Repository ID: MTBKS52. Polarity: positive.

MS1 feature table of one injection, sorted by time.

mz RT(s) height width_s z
526.522 971 4.6e1 4 -
546.494 971 3.9e1 4 -
528.542 971 2.4e1 7 -
186.978 971 2.2e1 3 -
562.536 971 6.3e1 9 -
581.577 971 5.7e1 19 -
651.661 971 3.4e1 3 -
556.575 971 3.2e1 5 -
182.963 971 2.3e1 10 -
517.422 971 2.0e1 3 -
100.012 971 1.5e1 8 -
676.662 972 4.9e1 4 -
319.300 972 4.5e1 4 -
563.531 972 4.1e1 8 -
586.532 972 3.9e1 5 -
583.585 972 3.3e1 6 -
494.453 972 2.3e1 4 -
407.332 972 2.1e1 5 -
273.167 972 1.9e1 6 -
408.366 972 1.4e1 4 -
605.569 972 5.7e1 10 -
617.577 972 4.4e1 12 -
532.468 972 3.1e1 5 -
927.240 972 2.5e1 10 -
691.522 972 1.6e1 6 -
642.581 973 4.5e1 4 -
525.524 973 3.0e1 3 -
698.649 973 3.0e1 10 -
140.997 973 2.8e1 13 -
310.309 973 2.4e1 4 -
217.109 973 2.0e1 7 -
744.703 973 1.8e1 5 -
142.995 973 1.4e1 5 -
798.706 973 1.1e1 5 -
663.635 973 4.5e1 4 -
526.532 973 4.2e1 10 -
577.548 973 4.2e1 3 -
584.608 973 2.5e1 5 -
720.669 973 2.3e1 3 -
422.381 973 1.8e1 4 -
548.515 974 5.9e1 9 -
561.516 974 2.8e1 4 -
725.594 974 1.2e1 4 -
170.094 974 1.2e1 6 -
138.979 974 1.0e1 3 -
688.665 974 5.3e1 13 -
567.555 974 5.2e1 9 -
184.987 974 4.1e1 12 -
496.483 974 3.8e1 17 -
597.613 974 3.6e1 4 -
562.526 975 6.2e1 24 -
243.886 975 3.7e1 4 -
523.499 975 3.4e1 12 -
587.527 975 3.3e1 6 -
641.578 975 2.4e1 6 -
627.565 975 2.3e1 4 -
223.985 975 1.6e1 3 -
616.576 975 5.7e1 17 -
560.507 975 4.8e1 7 -
694.686 975 3.4e1 5 -
625.621 975 3.3e1 7 -
514.517 975 1.8e1 4 -
596.606 976 6.1e1 5 -
615.555 976 3.8e1 6 -
535.499 976 2.8e1 7 -
380.346 976 1.9e1 3 -
624.632 976 6.3e1 4 -
685.624 976 3.3e1 3 -
683.614 976 3.0e1 4 -
795.539 976 1.8e1 4 -
335.272 976 1.3e1 3 -
676.659 977 5.2e1 3 -
619.580 977 5.1e1 5 -
111.519 977 2.9e1 3 -
313.236 977 2.4e1 4 -
511.502 977 2.2e1 4 -
136.021 977 1.8e1 6 -
406.325 977 4.4e1 7 -
691.670 977 2.8e1 4 -
424.347 977 1.5e1 4 -
495.475 977 1.4e1 5 -
355.279 977 9.8e0 3 -
630.588 978 6.2e1 3 -
660.626 978 5.9e1 5 -
563.524 978 4.8e1 16 -
623.629 978 4.2e1 5 -
617.568 978 4.1e1 8 -
651.650 978 4.1e1 5 -
603.565 978 4.1e1 3 -
589.541 978 4.0e1 4 -
601.542 978 3.5e1 6 -
597.604 978 3.0e1 7 -
228.199 978 1.5e1 5 -
764.549 978 1.5e1 4 -
688.672 978 5.3e1 10 -
702.677 978 4.7e1 13 -
539.519 978 3.6e1 5 -
587.520 978 3.4e1 8 -
521.478 978 3.1e1 4 -
484.479 978 2.3e1 5 -
595.582 979 6.4e1 4 -
628.579 979 5.0e1 10 -
658.622 979 5.0e1 12 -
670.612 979 4.9e1 4 1
663.645 979 4.7e1 10 -
573.510 979 3.9e1 4 -
586.516 979 3.8e1 7 -
558.491 979 3.3e1 7 -
555.566 979 3.0e1 6 -
476.409 979 1.7e1 5 -
514.539 979 1.6e1 6 -
609.610 979 5.1e1 4 -
551.530 979 4.3e1 4 -
546.493 979 4.2e1 12 -
657.604 979 3.4e1 19 -
584.595 979 3.4e1 3 -
665.682 979 3.0e1 6 -
141.976 979 2.8e1 6 -
760.730 979 2.0e1 3 -
111.522 979 1.9e1 4 -
284.915 979 1.4e1 6 -
658.606 980 5.6e1 5 -
591.560 980 5.3e1 12 -
534.500 980 4.2e1 10 -
498.499 980 3.4e1 4 -
399.314 980 3.2e1 3 -
506.480 980 2.6e1 5 -
717.676 980 2.2e1 6 -
478.439 980 2.1e1 3 -
598.507 980 1.7e1 5 -
145.957 980 1.6e1 4 -
112.087 980 1.1e1 3 -
536.515 980 5.8e1 18 -
698.643 980 4.2e1 4 -
534.489 980 3.7e1 3 -
429.309 980 2.5e1 3 -
613.531 980 2.5e1 4 -
473.344 980 2.0e1 7 -
516.436 980 1.4e1 3 -
635.616 981 5.0e1 5 -
600.544 981 4.2e1 3 -
443.319 981 2.6e1 5 -
507.462 981 2.3e1 3 -
537.509 981 3.5e1 5 -
655.602 981 3.2e1 5 -
726.657 981 2.8e1 6 -
669.606 981 2.6e1 2 -
170.095 981 2.3e1 7 -
744.711 981 2.1e1 4 -
469.429 981 1.5e1 5 -
646.617 982 6.0e1 5 -
629.575 982 4.3e1 13 -
522.496 982 5.3e1 15 -
633.597 982 5.2e1 7 -
512.506 982 4.2e1 11 -
339.341 982 2.1e1 5 -
422.373 982 1.4e1 9 -
526.521 983 4.6e1 6 -
532.485 983 2.9e1 9 -
876.650 983 2.8e1 3 -
243.886 983 2.7e1 11 -
385.287 983 2.2e1 5 -
738.684 983 2.0e1 6 -
881.608 983 2.0e1 5 -
602.549 983 5.7e1 5 -
540.540 983 5.2e1 6 -
508.474 983 3.8e1 11 -
615.565 983 3.3e1 5 -
498.491 983 3.3e1 5 -
696.627 983 2.9e1 6 -
519.466 983 2.3e1 5 -
468.411 983 2.3e1 5 -
569.473 983 1.6e1 5 -
763.510 983 1.5e1 4 -
524.513 984 5.7e1 6 -
560.513 984 4.9e1 5 -
548.517 984 4.5e1 9 -
143.960 984 3.7e1 14 -
713.640 984 2.9e1 4 -
136.027 984 1.9e1 3 -
619.582 984 5.5e1 4 -
583.595 984 4.2e1 5 -
659.616 984 4.1e1 8 -
520.481 984 3.7e1 7 -
139.992 984 3.0e1 4 -
749.703 984 2.3e1 4 -
480.452 984 1.8e1 6 -
470.462 984 1.7e1 5 -
681.702 984 1.7e1 5 -
609.617 985 5.5e1 7 -
553.558 985 3.6e1 3 -
654.580 985 3.1e1 9 -
518.463 985 2.6e1 2 -
579.559 985 5.1e1 17 -
146.982 985 4.5e1 18 -
678.665 985 4.3e1 3 -
586.522 985 4.0e1 6 -
684.636 985 3.6e1 3 -
528.543 985 2.6e1 7 -
595.590 986 6.3e1 7 -
